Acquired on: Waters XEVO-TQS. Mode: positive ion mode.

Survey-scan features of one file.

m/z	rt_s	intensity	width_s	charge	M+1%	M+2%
433.519	275	1.0e8	16	-	-	-
679.810	275	1.0e8	16	-	-	-
433.647	275	1.0e8	16	-	-	-
761.801	275	9.7e7	13	-	-	-
433.903	275	9.7e7	16	-	-	-
597.884	275	9.6e7	16	-	-	-
351.144	275	9.3e7	16	-	-	-
679.874	275	9.1e7	16	-	-	-
677.954	275	9.0e7	16	-	-	-
433.967	275	9.0e7	16	-	-	-
432.111	275	9.0e7	13	-	-	-
761.865	275	8.8e7	13	-	-	-
597.948	275	8.7e7	16	-	-	-
516.149	275	8.5e7	19	-	-	-
434.031	275	8.4e7	16	-	-	-
350.312	275	8.3e7	16	-	-	-
598.012	275	8.0e7	13	-	-	-
679.938	275	7.8e7	13	-	-	-
680.002	275	7.1e7	13	-	-	-
516.213	275	6.9e7	19	-	-	-
434.095	275	6.8e7	13	-	-	-
187.355	275	6.6e7	16	-	-	-
351.208	275	6.5e7	16	-	-	-
598.076	275	6.2e7	13	-	-	-
759.881	275	6.0e7	13	-	-	-
680.066	275	5.8e7	13	-	-	-
434.159	275	5.5e7	13	-	-	-
516.277	275	5.0e7	28	-	-	-
516.341	275	5.0e7	13	-	-	-
350.248	275	4.8e7	19	-	-	-
516.405	275	4.6e7	16	-	-	-
516.533	275	4.4e7	32	-	-	-
516.469	275	4.3e7	16	-	-	-
104.532	278	1.1e8	19	-	-	-
105.236	278	1.1e8	19	-	-	-
104.468	278	6.1e7	19	-	-	-
567.609	282	4.1e7	16	-	-	-
567.673	282	4.1e7	16	-	-	-
538.679	285	6.8e7	25	-	-	-
538.615	285	6.7e7	25	-	-	-
620.414	285	6.5e7	22	-	-	-
538.871	285	6.5e7	25	-	-	-
538.743	285	6.4e7	16	-	-	-
292.899	285	6.3e7	28	-	-	-
620.670	285	6.3e7	25	-	-	-
538.487	285	6.3e7	25	-	-	-
538.807	285	6.2e7	25	-	-	-
620.798	285	6.2e7	22	-	-	-
538.551	285	6.1e7	25	-	-	-
620.542	285	6.1e7	22	-	-	-
620.478	285	6.0e7	25	-	-	-
620.286	285	6.0e7	22	-	-	-
292.771	285	6.0e7	28	-	-	-
292.707	285	6.0e7	28	-	-	-
292.579	285	5.9e7	28	-	-	-
538.423	285	5.9e7	25	-	-	-
538.295	285	5.9e7	25	-	-	-
702.660	285	5.9e7	22	-	-	-
620.734	285	5.9e7	22	-	-	-
784.651	285	5.8e7	13	-	-	-
292.963	285	5.8e7	28	-	-	-
702.532	285	5.8e7	13	-	-	-
784.587	285	5.8e7	22	-	-	-
292.835	285	5.7e7	28	-	-	-
784.459	285	5.7e7	22	-	-	-
784.523	285	5.6e7	19	-	-	-
702.340	285	5.6e7	22	-	-	-
784.395	285	5.5e7	22	-	-	-
702.596	285	5.5e7	19	-	-	-
292.515	285	5.5e7	28	-	-	-
702.724	285	5.5e7	22	-	-	-
784.715	285	5.5e7	22	-	-	-
538.359	285	5.4e7	25	-	-	-
702.276	285	5.4e7	22	-	-	-
293.027	285	5.4e7	28	-	-	-
784.267	285	5.4e7	22	-	-	-
620.350	285	5.3e7	25	-	-	-
702.468	285	5.3e7	19	-	-	-
620.222	285	5.3e7	22	-	-	-
620.862	285	5.3e7	25	-	-	-
702.788	285	5.3e7	22	-	-	-
784.331	285	5.2e7	22	-	-	-
538.935	285	5.1e7	25	-	-	-
702.404	285	5.1e7	22	-	-	-
292.451	285	5.1e7	28	-	-	-
784.203	285	5.0e7	22	-	-	-
538.231	285	4.9e7	25	-	-	-
538.999	285	4.8e7	13	-	-	-
784.779	285	4.7e7	22	-	-	-
293.091	285	4.4e7	16	-	-	-
538.167	285	4.3e7	13	-	-	-
702.148	285	4.3e7	22	-	-	-
292.387	285	4.0e7	16	-	-	-
539.063	285	4.0e7	13	-	-	-
456.625	285	3.9e7	16	-	-	-
292.323	285	3.7e7	16	-	-	-
456.689	285	3.7e7	16	-	-	-
784.075	285	3.6e7	22	-	-	-
129.046	288	8.5e7	32	-	-	-
128.598	288	7.1e7	35	-	-	-
292.643	288	6.0e7	28	-	-	-
128.790	291	9.3e7	32	-	-	-
128.918	291	8.7e7	35	-	-	-
128.982	291	8.6e7	32	-	-	-
128.854	291	8.6e7	32	-	-	-
128.726	291	7.9e7	35	-	-	-
128.662	291	7.5e7	32	-	-	-
129.110	291	7.2e7	32	-	-	-
486.131	291	6.7e7	199	-	-	-
128.534	291	6.4e7	35	-	-	-
129.174	291	5.5e7	28	-	-	-
128.470	291	5.1e7	28	-	-	-
459.185	291	4.7e7	184	-	-	-
128.406	291	3.5e7	22	-	-	-
459.057	294	4.6e7	184	-	-	-
459.313	294	4.4e7	180	-	-	-
458.993	294	4.3e7	180	-	-	-
459.377	294	4.0e7	190	-	-	-
459.441	294	3.7e7	193	-	-	-
513.909	297	9.5e7	184	-	-	-
513.973	297	9.4e7	184	-	-	-
513.845	297	8.8e7	184	-	-	-
486.067	297	6.4e7	203	-	-	-
486.579	297	4.0e7	193	-	-	-
486.643	297	3.6e7	180	-	-	-
458.865	307	4.5e7	190	-	-	-
459.249	310	4.8e7	184	-	-	-
457.649	310	4.4e7	196	-	-	-
486.515	313	5.0e7	184	-	-	-
267.937	316	4.2e7	130	-	-	-
267.745	316	4.0e7	127	-	-	-
267.873	316	3.8e7	171	-	-	-
513.653	316	3.7e7	180	-	-	-
268.065	316	3.5e7	133	-	-	-
513.781	320	7.7e7	187	-	-	-
485.747	320	4.5e7	187	-	-	-
268.001	329	3.8e7	130	-	-	-
359.529	335	9.7e7	180	-	-	-
458.545	351	7.1e7	184	-	-	-
458.929	354	4.4e7	187	-	-	-
267.681	370	3.7e7	127	-	-	-
267.617	370	3.7e7	127	-	-	-
267.809	373	4.1e7	130	-	-	-
513.717	380	6.2e7	187	-	-	-
757.705	396	6.9e7	25	-	-	-
757.641	396	6.7e7	28	-	-	-
757.769	396	6.5e7	32	-	-	-
757.961	396	6.4e7	32	-	-	-
757.449	396	6.4e7	28	-	-	-
757.513	396	6.3e7	25	-	-	-
757.577	396	6.1e7	41	-	-	-
758.025	396	6.0e7	25	-	-	-
683.587	396	5.9e7	32	-	-	-
683.843	396	5.8e7	35	-	-	-
683.715	396	5.7e7	57	-	-	-
683.779	396	5.7e7	35	-	-	-
683.523	396	5.6e7	35	-	-	-
758.089	396	5.6e7	32	-	-	-
683.459	396	5.6e7	41	-	-	-
758.153	396	5.6e7	25	-	-	-
758.217	396	5.5e7	28	-	-	-
683.651	396	5.4e7	57	-	-	-
683.907	396	5.4e7	44	-	-	-
758.537	396	5.4e7	25	-	-	-
757.385	396	5.4e7	25	-	-	-
684.035	396	5.3e7	32	-	-	-
684.099	396	5.2e7	60	-	-	-
758.985	396	5.1e7	25	-	-	-
758.601	396	5.1e7	38	-	-	-
758.281	396	5.1e7	35	-	-	-
758.793	396	5.1e7	25	-	-	-
758.409	396	5.0e7	28	-	-	-
758.345	396	5.0e7	38	-	-	-
757.321	396	5.0e7	25	-	-	-
758.473	396	4.8e7	41	-	-	-
759.817	396	4.8e7	25	-	-	-
758.921	396	4.6e7	28	-	-	-
759.049	396	4.6e7	25	-	-	-
759.753	396	4.6e7	25	-	-	-
683.395	396	4.5e7	25	-	-	-
831.695	396	4.5e7	28	-	-	-
759.881	396	4.5e7	38	-	-	-
759.177	396	4.5e7	25	-	-	-
759.689	396	4.4e7	25	-	-	-
684.227	396	4.4e7	32	-	-	-
831.759	396	4.4e7	25	-	-	-
831.887	396	4.4e7	25	-	-	-
362.345	396	4.4e7	190	-	-	-
684.355	396	4.4e7	47	-	-	-
759.945	396	4.4e7	25	-	-	-
759.625	396	4.3e7	25	-	-	-
759.497	396	4.3e7	38	-	-	-
759.561	396	4.3e7	35	-	-	-
759.305	396	4.3e7	25	-	-	-
759.113	396	4.3e7	38	-	-	-
759.241	396	4.3e7	32	-	-	-
684.867	396	4.3e7	32	-	-	-
831.503	396	4.2e7	28	-	-	-
831.631	396	4.2e7	25	-	-	-
759.369	396	4.2e7	41	-	-	-
831.567	396	4.2e7	25	-	-	-
684.547	396	4.2e7	35	-	-	-
684.483	396	4.2e7	32	-	-	-
832.207	396	4.1e7	28	-	-	-
760.009	396	4.1e7	38	-	-	-
831.951	396	4.0e7	25	-	-	-
684.803	396	4.0e7	32	-	-	-
684.739	396	4.0e7	25	-	-	-
684.675	396	3.9e7	54	-	-	-
832.271	396	3.9e7	25	-	-	-
757.257	396	3.9e7	32	-	-	-
832.719	396	3.9e7	25	-	-	-
684.419	396	3.9e7	66	-	-	-
684.995	396	3.9e7	32	-	-	-
831.375	396	3.9e7	25	-	-	-
832.079	396	3.8e7	25	-	-	-
832.143	396	3.8e7	25	-	-	-
684.611	396	3.8e7	44	-	-	-
832.783	396	3.7e7	25	-	-	-
831.439	396	3.7e7	28	-	-	-
832.591	396	3.6e7	25	-	-	-
684.931	396	3.6e7	82	-	-	-
832.911	396	3.6e7	25	-	-	-
832.335	396	3.5e7	25	-	-	-
833.807	396	3.5e7	25	-	-	-
685.763	396	3.5e7	28	-	-	-
757.833	399	7.0e7	25	-	-	-
757.897	399	6.7e7	25	-	-	-
683.971	399	5.2e7	28	-	-	-
758.857	399	5.2e7	25	-	-	-
758.729	399	5.0e7	38	-	-	-
758.665	399	5.0e7	41	-	-	-
684.163	399	4.5e7	44	-	-	-
831.823	399	4.4e7	25	-	-	-
684.291	399	4.3e7	47	-	-	-
683.331	399	4.3e7	25	-	-	-
759.433	399	4.1e7	28	-	-	-
832.015	399	3.9e7	25	-	-	-
760.073	399	3.9e7	25	-	-	-
760.137	399	3.7e7	25	-	-	-
832.655	399	3.6e7	28	-	-	-
832.399	399	3.5e7	28	-	-	-
832.527	399	3.5e7	25	-	-	-
486.195	402	7.3e7	193	-	-	-
486.003	402	6.6e7	199	-	-	-
485.811	402	5.6e7	187	-	-	-
485.683	402	3.7e7	187	-	-	-
239.711	481	1.3e8	13	-	-	-
239.775	481	1.3e8	13	-	-	-
239.839	481	1.3e8	13	-	-	-
239.903	481	1.3e8	9	-	-	-
239.967	481	1.3e8	9	-	-	-
240.031	481	1.3e8	13	-	-	-
240.095	481	1.3e8	9	-	-	-
240.159	481	1.3e8	9	-	-	-
240.223	481	1.3e8	9	-	-	-
240.287	481	8.6e7	13	-	-	-
240.351	481	4.1e7	19	-	-	-
237.663	484	1.3e8	19	-	-	-
237.983	484	1.3e8	19	-	-	-
683.779	557	1.3e8	152	-	-	-
683.843	557	1.3e8	165	-	-	-
683.715	557	1.3e8	28	-	-	-
683.587	557	1.3e8	25	-	-	-
683.907	557	1.3e8	161	-	-	-
684.035	557	1.3e8	152	-	-	-
683.651	557	1.3e8	155	-	-	-
683.523	557	1.3e8	38	-	-	-
684.099	557	1.3e8	28	-	-	-
683.971	557	1.3e8	28	-	-	-
683.459	557	1.2e8	32	-	-	-
683.395	557	1.1e8	28	-	-	-
684.163	557	1.1e8	152	-	-	-
683.331	557	1.0e8	130	-	-	-
684.291	557	1.0e8	155	-	-	-
684.803	557	1.0e8	32	-	-	-
684.227	557	1.0e8	165	-	-	-
684.419	557	9.7e7	28	-	-	-
684.483	557	9.6e7	28	-	-	-
684.931	557	9.5e7	28	-	-	-
684.739	557	9.5e7	155	-	-	-
684.355	557	9.4e7	155	-	-	-
684.995	557	9.4e7	28	-	-	-
684.611	557	9.0e7	32	-	-	-
684.547	557	8.9e7	28	-	-	-
684.867	557	8.9e7	165	-	-	-
684.675	557	8.7e7	161	-	-	-
683.267	557	8.1e7	25	-	-	-
685.059	557	8.1e7	161	-	-	-
685.763	557	8.1e7	155	-	-	-
685.827	557	8.0e7	32	-	-	-
685.571	557	7.8e7	152	-	-	-
685.251	557	7.5e7	25	-	-	-
685.315	557	7.5e7	165	-	-	-
685.507	557	7.5e7	28	-	-	-
685.187	557	7.5e7	25	-	-	-
685.891	557	7.4e7	155	-	-	-
685.123	557	7.4e7	171	-	-	-
685.443	557	7.4e7	142	-	-	-
685.379	557	7.3e7	32	-	-	-
685.635	557	7.2e7	155	-	-	-
685.699	557	7.1e7	174	-	-	-
685.955	557	7.0e7	32	-	-	-
686.019	557	6.9e7	155	-	-	-
686.083	557	5.9e7	168	-	-	-
686.211	557	5.6e7	32	-	-	-
686.147	557	5.5e7	174	-	-	-
683.203	557	4.9e7	25	-	-	-
686.275	557	4.6e7	155	-	-	-
686.339	557	4.3e7	32	-	-	-
686.403	557	4.1e7	32	-	-	-
686.787	557	3.9e7	22	-	-	-
686.659	557	3.7e7	161	-	-	-
686.531	557	3.7e7	142	-	-	-
686.595	557	3.6e7	25	-	-	-
757.705	563	1.3e8	28	-	-	-
757.641	563	1.3e8	28	-	-	-
757.577	563	1.3e8	28	-	-	-
757.513	563	1.3e8	28	-	-	-
757.449	563	1.3e8	22	-	-	-
757.385	563	1.3e8	22	-	-	-
757.321	563	1.3e8	19	-	-	-
758.985	563	1.3e8	19	-	-	-
758.921	563	1.3e8	22	-	-	-
758.857	563	1.3e8	22	-	-	-
758.793	563	1.3e8	22	-	-	-
758.729	563	1.3e8	22	-	-	-
758.665	563	1.3e8	22	-	-	-
758.601	563	1.3e8	22	-	-	-
758.537	563	1.3e8	22	-	-	-
758.409	563	1.3e8	22	-	-	-
758.345	563	1.3e8	22	-	-	-
758.281	563	1.3e8	22	-	-	-
758.217	563	1.3e8	22	-	-	-
758.153	563	1.3e8	22	-	-	-
757.769	563	1.3e8	28	-	-	-
757.833	563	1.3e8	28	-	-	-
757.897	563	1.3e8	28	-	-	-
757.961	563	1.3e8	25	-	-	-
758.025	563	1.3e8	25	-	-	-
758.089	563	1.3e8	22	-	-	-
758.473	563	1.3e8	22	-	-	-
759.817	563	1.3e8	19	-	-	-
759.753	563	1.3e8	19	-	-	-
759.561	563	1.3e8	19	-	-	-
759.689	563	1.3e8	19	-	-	-
759.369	563	1.3e8	19	-	-	-
759.433	563	1.3e8	19	-	-	-
759.625	563	1.3e8	19	-	-	-
759.305	563	1.3e8	19	-	-	-
759.049	563	1.3e8	19	-	-	-
759.881	563	1.3e8	19	-	-	-
759.177	563	1.3e8	19	-	-	-
759.113	563	1.3e8	22	-	-	-
759.497	563	1.3e8	19	-	-	-
759.241	563	1.3e8	22	-	-	-
759.945	563	1.2e8	19	-	-	-
760.009	563	1.2e8	19	-	-	-
757.257	563	1.1e8	19	-	-	-
760.137	563	1.1e8	19	-	-	-
760.073	563	1.1e8	19	-	-	-
760.201	563	1.0e8	19	-	-	-
760.265	563	9.2e7	19	-	-	-
760.329	563	8.8e7	22	-	-	-
757.193	563	8.1e7	19	-	-	-
760.393	563	7.6e7	19	-	-	-
760.585	563	7.4e7	19	-	-	-
760.457	563	7.4e7	19	-	-	-
760.905	563	7.2e7	19	-	-	-
760.521	563	7.1e7	19	-	-	-
760.841	563	7.0e7	19	-	-	-
760.649	563	7.0e7	19	-	-	-
760.713	563	6.9e7	19	-	-	-
760.777	563	6.9e7	19	-	-	-
760.969	563	6.6e7	19	-	-	-
761.033	563	6.6e7	19	-	-	-
761.097	563	5.7e7	19	-	-	-
761.161	563	5.3e7	19	-	-	-
761.225	563	5.0e7	19	-	-	-
757.129	563	4.7e7	19	-	-	-
761.289	563	4.3e7	19	-	-	-
761.353	563	3.9e7	19	-	-	-
761.481	563	3.8e7	19	-	-	-
761.801	563	3.7e7	22	-	-	-
761.673	563	3.6e7	19	-	-	-
761.417	563	3.6e7	19	-	-	-
761.865	563	3.5e7	19	-	-	-
831.567	570	1.3e8	22	-	-	-
831.759	570	1.3e8	22	-	-	-
831.823	570	1.3e8	22	-	-	-
831.887	570	1.3e8	22	-	-	-
831.695	570	1.3e8	22	-	-	-
831.631	570	1.3e8	22	-	-	-
832.015	570	1.3e8	22	-	-	-
831.951	570	1.3e8	22	-	-	-
831.503	570	1.3e8	22	-	-	-
832.143	570	1.3e8	22	-	-	-
832.207	570	1.3e8	22	-	-	-
832.719	570	1.2e8	22	-	-	-
832.271	570	1.2e8	22	-	-	-
